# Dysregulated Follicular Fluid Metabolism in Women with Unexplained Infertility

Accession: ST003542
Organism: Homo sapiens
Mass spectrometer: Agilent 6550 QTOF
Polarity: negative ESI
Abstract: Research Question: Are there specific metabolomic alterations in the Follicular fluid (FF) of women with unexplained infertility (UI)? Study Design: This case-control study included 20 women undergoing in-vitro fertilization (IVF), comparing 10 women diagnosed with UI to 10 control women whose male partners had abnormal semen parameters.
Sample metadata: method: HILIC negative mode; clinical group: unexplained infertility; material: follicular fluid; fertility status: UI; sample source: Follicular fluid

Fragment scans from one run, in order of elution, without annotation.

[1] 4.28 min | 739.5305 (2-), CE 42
168.0396 100
687.5358 28
689.5468 26
688.5412 13
279.2286 10
169.0432 6
687.4810 5
690.5480 4
741.5849 4
281.2404 3

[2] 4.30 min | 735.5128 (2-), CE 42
168.0399 100
687.5361 58
688.5392 20
685.5214 11
686.5221 4
169.0435 2

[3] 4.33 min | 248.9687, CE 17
248.9680 100
182.9822 3
109.0442 1
180.0090 1

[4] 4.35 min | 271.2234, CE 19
225.2184 100
271.2228 63
226.2219 28
254.2146 9
253.2008 5
254.9753 5
227.2246 5
158.0025 5
204.9858 4
144.0310 4

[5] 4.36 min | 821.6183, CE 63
168.0399 100
169.0445 5
772.6341 3
771.6309 2
283.2580 2

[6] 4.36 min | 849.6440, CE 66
168.0396 100
169.0435 5
170.0414 3
413.0194 2
799.6478 2

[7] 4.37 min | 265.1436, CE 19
265.1434 100
111.0057 34
101.0213 13
247.9806 10
207.0822 8
119.0454 7
116.9954 6
169.0207 5
120.0569 4
223.0657 4

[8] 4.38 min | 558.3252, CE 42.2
283.2598 100
284.2618 21
281.2439 11
168.0399 7
224.0631 6
285.2654 4
282.2469 3
146.0791 2
187.0936 2

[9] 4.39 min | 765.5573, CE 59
168.0400 100
169.0436 6
283.2582 5
303.2271 4
196.0335 3
170.0422 2
715.5718 2

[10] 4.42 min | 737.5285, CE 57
168.0401 100
169.0438 6
687.5340 3

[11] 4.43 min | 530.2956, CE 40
255.2284 100
256.2329 25
224.0652 5
152.9936 4
242.0746 3
168.0397 3
257.2358 3

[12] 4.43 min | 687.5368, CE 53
168.0395 100
169.0418 5
132.9855 4
220.9490 4
109.9919 3
584.9658 3
109.0626 3
401.9770 3
418.9626 2
382.9868 2

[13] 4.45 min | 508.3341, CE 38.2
283.2592 100
284.2632 28
168.0401 9
224.0661 5
280.0030 3
302.9803 2
242.0717 2
290.9808 2
277.9907 2

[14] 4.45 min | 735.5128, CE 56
168.0398 100
169.0427 3
687.5377 3

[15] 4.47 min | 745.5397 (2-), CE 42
168.0397 100
687.5346 59
688.5376 21
685.5198 7
303.2273 4
686.5184 3
169.0439 3

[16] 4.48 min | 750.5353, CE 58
168.0399 100
303.2244 84
279.2283 43
305.2409 36
451.4785 33
140.0833 30
262.9940 30
190.9864 29
331.2554 29
170.0455 27

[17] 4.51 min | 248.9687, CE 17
248.9683 100
190.0340 2
170.0235 2
116.9864 2
140.9977 1
211.9992 1
229.9987 1

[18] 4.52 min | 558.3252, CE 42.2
283.2602 100
284.2636 24
281.2430 13
224.0654 10
168.0406 5
282.2461 3
152.9919 3
283.2113 3

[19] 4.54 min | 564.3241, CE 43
281.2433 100
279.2281 99
283.2592 80
282.2455 22
224.0660 18
280.2311 18
168.0401 13
152.9933 10
281.2012 5
242.0750 4

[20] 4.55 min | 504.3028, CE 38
283.2587 100
279.2281 92
281.2446 79
224.0658 25
282.2472 20
280.2330 17
168.0405 16
152.9903 9
281.2051 5
283.2150 4

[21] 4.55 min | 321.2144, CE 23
321.2156 100
209.0889 55
183.0085 24
210.0927 18
165.0303 13
216.9791 9
190.9932 9
112.9853 8
110.9978 7
274.9373 7

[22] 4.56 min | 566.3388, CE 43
283.2599 100
281.2438 34
284.2633 19
224.0653 12
282.2465 6
152.9922 6
168.0395 6
242.0747 3

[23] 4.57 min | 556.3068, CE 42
283.2598 100
281.2437 33
284.2630 21
224.0651 16
282.2472 9
279.2285 8
168.0394 7
152.9925 4
242.0761 3

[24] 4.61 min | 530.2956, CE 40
255.2289 100
256.2316 20
224.0638 8
168.0391 3
152.9928 3
242.0777 3

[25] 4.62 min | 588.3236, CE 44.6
303.2280 100
305.2431 91
224.0656 89
304.2291 87
152.9924 36
303.2054 30
168.0348 29
306.2448 25
242.0773 25
225.0710 21

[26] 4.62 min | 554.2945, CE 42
279.2280 100
281.2440 84
283.2606 70
224.0657 27
280.2313 21
282.2463 18
168.0397 13
152.9910 8
269.2449 6
242.0746 6

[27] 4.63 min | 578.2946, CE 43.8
303.2275 100
305.2434 99
224.0635 67
168.0411 44
304.2305 39
225.0678 24
259.2246 21
177.0907 15
478.9796 14
213.9812 13

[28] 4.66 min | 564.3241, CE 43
279.2282 100
281.2446 60
283.2596 47
224.0657 31
280.2328 28
282.2489 17
152.9927 10
168.0403 5
242.0746 5
283.2125 2

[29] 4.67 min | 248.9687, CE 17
248.9675 100
203.9916 4
201.9606 4
220.9901 1

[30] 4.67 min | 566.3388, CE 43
283.2599 100
281.2436 42
284.2625 16
224.0647 16
282.2474 13
152.9925 6
168.0412 6
280.2306 3
242.0767 2
279.2298 2

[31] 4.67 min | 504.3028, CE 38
279.2285 100
281.2439 66
280.2316 36
283.2591 35
224.0653 21
282.2450 11
168.0399 9
227.1950 4
150.9747 4
225.0664 3

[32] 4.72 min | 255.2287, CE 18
255.2280 100
175.0404 22
195.9887 9
189.0129 6
185.9672 6
210.9023 6
124.9988 5
106.9924 4
194.0075 4
213.1364 4

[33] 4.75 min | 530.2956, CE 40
255.2288 100
256.2323 13
224.0652 9
168.0394 4
152.9932 2
257.2353 2
256.2038 2

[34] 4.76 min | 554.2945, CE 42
279.2289 100
281.2440 48
283.2600 28
280.2310 24
224.0660 15
282.2459 10
168.0396 8
242.0754 5
255.2266 3
152.9931 3

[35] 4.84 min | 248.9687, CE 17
248.9689 100
152.1025 3
136.9985 2
211.0168 1
163.0313 1
103.0514 1
217.9845 1
210.9815 1
223.9923 1
205.1565 1

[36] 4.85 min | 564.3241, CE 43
279.2286 100
281.2450 61
283.2583 51
224.0653 28
282.2457 20
271.2226 18
280.2314 17
152.9917 17
168.0400 13
157.9940 8

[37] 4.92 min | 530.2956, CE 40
255.2286 100
256.2331 20
224.0661 13
168.0390 6
136.9984 3
152.9882 2
104.9727 2

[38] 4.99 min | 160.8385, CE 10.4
160.8387 100
119.0442 20
125.8675 16
114.9924 4

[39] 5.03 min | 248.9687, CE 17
248.9682 100
148.0148 4
185.9948 4
178.9897 2
166.9942 2
125.0290 2
209.1092 1
203.7913 1

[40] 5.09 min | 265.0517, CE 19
111.0063 100
112.0107 6
108.0190 5
105.0508 4
207.0838 4
119.0124 3
238.9921 3
216.9813 2
228.9912 2
122.0260 2

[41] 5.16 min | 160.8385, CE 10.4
118.0284 100
160.8377 93
122.9972 33

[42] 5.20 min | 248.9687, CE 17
248.9685 100
156.0020 5
207.0383 4
230.9772 4
136.0301 2
190.0483 2
221.0419 2
108.0396 2
146.0193 1
102.0376 1

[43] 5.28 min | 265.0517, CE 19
111.0060 100
112.0099 11
173.0093 3
265.0532 2
224.0447 2
154.9939 2
207.0801 2
108.9867 2

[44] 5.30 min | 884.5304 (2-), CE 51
283.2604 100
303.2284 81
241.0078 76
152.9929 35
304.2322 21
222.9964 18
284.2620 13
581.3021 12
419.2535 11
297.0323 9

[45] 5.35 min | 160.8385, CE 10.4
160.8390 100
119.0100 18
118.0253 16
119.0315 12
124.0381 8

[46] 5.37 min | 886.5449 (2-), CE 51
283.2597 100
241.0072 98
284.2618 82
303.2285 69
304.2321 65
152.9922 42
222.9975 30
305.2431 24
420.2555 21
886.5425 20

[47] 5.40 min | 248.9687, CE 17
248.9691 100
182.9823 4
118.0193 3
144.9812 2
223.9969 2
188.0137 2
210.9411 2
111.0016 2
219.0252 2
148.9978 2

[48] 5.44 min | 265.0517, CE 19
111.0064 100
112.0089 6
110.9846 5
179.9904 3
119.0076 2
112.9843 2

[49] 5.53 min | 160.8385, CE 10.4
160.8360 100
135.0369 32
118.0373 24
121.0054 22
118.0169 21
129.8653 15

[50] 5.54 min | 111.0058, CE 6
108.9466 100

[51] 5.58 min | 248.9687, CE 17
248.9685 100
225.0096 4
189.9859 3
154.9881 2
219.0980 2
208.9733 2
192.0456 1
207.1050 1
178.9878 1
228.9817 1

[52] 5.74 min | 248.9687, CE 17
248.9672 100
112.9818 14
119.0139 6
168.9889 4
154.0273 3
108.9895 2
140.9923 2
208.0351 2

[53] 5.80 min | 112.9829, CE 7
109.4006 100

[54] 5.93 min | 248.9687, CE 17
248.9684 100
127.9507 8
210.9771 8
104.9924 7
205.0059 5
108.9831 5
178.9866 4
119.0175 4
228.9860 4
122.0298 4

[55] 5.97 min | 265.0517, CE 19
111.0063 100
112.0094 6
135.0444 3
216.9868 3
129.0151 2

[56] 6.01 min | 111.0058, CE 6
111.0058 100
111.0457 30

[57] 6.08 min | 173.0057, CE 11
119.0147 100
101.0035 67
143.0138 31
111.0041 22
104.9960 17
132.9912 15
133.0303 10
118.9835 10
107.9922 8
130.9613 8

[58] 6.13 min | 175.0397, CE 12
175.0404 100
119.0140 17
113.0215 11
101.0027 10
133.0093 9
103.0175 9
102.9822 8
103.0025 7
120.0121 6
158.9358 5

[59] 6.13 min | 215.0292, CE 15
127.0345 100
132.0832 81
171.1014 74
101.0063 64
194.9761 50
166.9897 50
111.0420 40
114.0950 40
166.0416 27
109.0295 19

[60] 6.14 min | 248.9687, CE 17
248.9687 100
142.9925 5
229.0013 4
182.9825 4
112.0334 3
184.9280 2
230.0176 2
214.0695 2
110.0170 2
169.1221 1

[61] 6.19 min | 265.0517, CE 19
111.0059 100
112.0096 9
181.0286 3
246.9937 2
111.9894 2
205.0855 2

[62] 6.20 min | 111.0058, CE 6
111.0061 100

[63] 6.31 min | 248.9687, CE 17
248.9684 100
132.9854 7
122.0015 6
200.9896 4
152.9876 4
175.0488 4
231.0033 4
179.8541 4
117.9943 3
119.0404 3

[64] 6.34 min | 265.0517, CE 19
111.0063 100
112.0096 5

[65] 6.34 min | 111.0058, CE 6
111.0070 100

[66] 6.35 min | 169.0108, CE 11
125.0211 100
169.0120 33
134.8616 31
126.0248 25
132.8649 21
124.0097 11
125.0858 5
136.8575 5
141.0297 5
127.0264 5

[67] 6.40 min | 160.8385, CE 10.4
118.0276 100
160.8381 96
120.0302 51

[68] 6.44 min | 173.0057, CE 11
101.0035 100
132.9935 80
143.0150 62
119.0138 53
136.8557 47
120.0149 35
111.0053 34
130.0464 29
157.0104 23
104.0179 23

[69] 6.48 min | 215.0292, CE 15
173.0745 100
196.9990 72
175.0419 68
127.9897 62
127.0186 47
100.0871 45
145.0090 43
198.9686 38
131.0453 34
155.0314 30

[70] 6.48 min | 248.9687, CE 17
248.9677 100
188.9846 4
162.9998 3
180.9996 2
178.9866 1
203.0769 1
163.0134 1
117.0200 1
185.9945 1
108.0562 1

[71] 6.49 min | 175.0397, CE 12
175.0406 100
119.0140 19
129.0075 7
101.0017 6
106.9921 5
104.0168 4
109.0083 4
144.8680 4
133.0253 4
138.9287 4

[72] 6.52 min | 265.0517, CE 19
111.0063 100
112.0104 5

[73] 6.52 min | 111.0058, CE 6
111.0053 100

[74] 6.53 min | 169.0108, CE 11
125.0219 100
169.0108 26
124.0124 16
134.8638 16
126.0246 16
112.0281 6
104.9954 5
136.8568 5
129.9949 5
132.8632 5

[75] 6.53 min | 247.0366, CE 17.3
127.0716 100
171.0997 90
228.9807 74
169.0047 70
123.0025 64
159.0150 62
128.9962 53
137.9908 42
175.0396 40
191.0241 33

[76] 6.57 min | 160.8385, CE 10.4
118.0269 100
160.8366 60
143.8811 42
133.0212 26
140.9247 24
117.9866 23
134.0558 18
118.0470 15
119.0517 14
134.9722 11

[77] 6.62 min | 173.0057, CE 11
119.0147 100
101.0041 52
132.9931 28
154.9448 27
143.0146 26
115.9906 18
145.0026 18
102.9962 16
140.9966 14
145.0288 13

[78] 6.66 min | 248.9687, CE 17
248.9673 100
229.0073 5
108.8943 3
192.0022 3
171.9028 3
188.1077 2
110.0754 2
166.0551 2
127.0019 2
234.0030 2

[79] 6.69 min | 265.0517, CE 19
111.0061 100
112.0091 12
113.0125 4
129.0158 2

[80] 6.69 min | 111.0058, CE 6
111.0062 100
111.1521 22

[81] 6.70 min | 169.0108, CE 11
125.0207 100
134.8620 30
169.0116 22
126.0276 15
124.0107 13
132.8648 7
124.9981 5
109.0589 5
125.9456 3
143.0257 3

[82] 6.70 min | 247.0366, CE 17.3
188.0291 100
174.8554 89
161.0104 80
119.0142 71
119.0328 70
161.9926 67
187.0582 67
203.0362 54
199.9915 51
175.0350 40

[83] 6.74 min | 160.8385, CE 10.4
118.0276 100
160.8391 75
121.0168 37
145.8883 28
119.0483 19
119.0169 11
118.9760 9
143.9935 6
144.8863 6

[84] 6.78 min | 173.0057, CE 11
101.0040 100
119.0143 93
145.0283 44
101.0236 38
156.9494 37
154.9448 36
131.0689 36
138.9303 25
102.0022 25
157.0278 23

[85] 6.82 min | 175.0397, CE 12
175.0405 100
119.0142 31
101.0026 19
136.9328 16
134.9724 14
132.9924 10
138.9246 9
156.9406 9
120.0157 9
134.0306 7

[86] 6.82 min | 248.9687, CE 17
248.9682 100
178.9913 3
176.9960 2
185.9709 2
211.9840 2
209.0891 2
123.0010 1
163.0046 1
140.9884 1
135.0548 1

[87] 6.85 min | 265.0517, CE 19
111.0062 100
112.0092 7

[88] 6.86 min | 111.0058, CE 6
111.0068 100

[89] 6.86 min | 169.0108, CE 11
125.0218 100
134.8626 35
132.8572 24
169.0089 22
126.0245 21
102.9965 9
136.8519 6
120.9859 4
109.0316 3
107.0237 2

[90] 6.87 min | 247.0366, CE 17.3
247.0402 100
200.0015 87
207.0002 73
161.0176 71
176.0232 65
175.0396 63
192.0070 54
228.9634 51
160.8424 44
182.9730 34

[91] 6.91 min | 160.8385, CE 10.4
118.0282 100
160.8391 93
146.9454 33
123.8986 18
143.0049 18
144.0101 17
119.0068 16
133.0285 14
123.0010 12
120.0315 12

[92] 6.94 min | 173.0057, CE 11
119.0139 100
136.9332 94
145.0279 59
132.9880 51
111.0071 48
132.0072 48
113.0022 47
131.0798 42
105.0029 37
156.9406 35

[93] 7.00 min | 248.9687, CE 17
248.9677 100
202.9824 4
134.0114 4
119.0144 3
137.9966 3
205.0109 3
108.0175 2
178.9906 2
231.0349 1
151.0685 1

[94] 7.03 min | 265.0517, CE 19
111.0057 100
112.0091 10

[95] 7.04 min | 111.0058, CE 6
111.0055 100
111.0237 23

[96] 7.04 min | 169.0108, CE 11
125.0211 100
134.8602 33
126.0246 18
169.0120 9
109.0080 7
136.8598 7
124.0061 7
132.8583 6
126.0081 5
111.0016 4

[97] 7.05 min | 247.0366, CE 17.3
111.0819 100
120.0186 61
178.8282 59
228.9855 56
130.9811 54
121.0241 53
183.0011 45
140.9966 41
176.0331 40
205.0805 38

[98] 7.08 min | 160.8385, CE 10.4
118.0267 100
160.8368 45
117.9980 13
118.9194 10
116.0091 7

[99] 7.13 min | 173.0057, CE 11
119.0145 100
101.0024 60
131.0795 33
132.9892 22
103.0178 19
132.0762 17
116.9981 17
133.0810 16
154.9404 12
102.9792 11

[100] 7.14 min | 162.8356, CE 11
162.8345 100
119.0332 28
103.0525 25
124.0110 22
144.9434 22
121.0245 19
145.8838 18
111.8617 16
111.0530 11
108.0186 5
